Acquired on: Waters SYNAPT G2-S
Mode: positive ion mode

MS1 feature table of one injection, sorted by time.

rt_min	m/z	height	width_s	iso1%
3.26	98.962	8.8e1	4	-
3.27	220.969	5.0e1	2	-
3.28	59.061	8.5e1	3	-
3.28	384.561	2.3e2	1	-
3.28	101.008	1.5e2	7	-
3.29	257.970	9.2e1	3	-
3.29	428.038	2.7e2	2	-
3.29	142.036	1.0e2	6	-
3.30	128.953	2.5e2	4	-
3.30	187.144	5.2e1	2	-
3.31	177.129	9.0e1	4	-
3.31	132.102	8.5e1	6	-
3.31	219.173	6.7e1	3	-
3.32	210.113	1.7e2	1	-
3.33	172.945	2.2e2	4	-
3.33	281.099	1.9e2	5	-
3.34	155.119	1.2e2	4	-
3.34	151.114	1.2e2	2	-
3.34	171.151	2.3e2	2	-
3.35	112.923	8.5e1	2	-
3.35	338.967	1.5e2	9	-
3.35	143.019	1.3e2	5	-
3.35	195.122	1.2e2	4	-
3.36	136.062	3.3e2	3	-
3.36	157.043	1.9e2	3	-
3.36	104.993	1.6e2	4	-
3.36	161.096	1.8e2	6	-
3.36	198.976	1.8e2	5	-
3.36	172.941	1.4e2	8	-
3.36	296.951	6.0e1	4	-
3.39	199.180	2.8e2	3	-
3.39	156.077	1.4e2	3	-
3.40	142.036	1.4e2	2	-
3.40	177.128	1.1e2	4	-
3.40	164.130	9.4e1	5	-
3.40	116.987	9.1e1	6	-
3.40	105.033	9.0e1	6	-
3.40	428.034	3.1e2	1	-
3.40	197.128	1.5e2	5	-
3.40	83.999	1.0e2	5	-
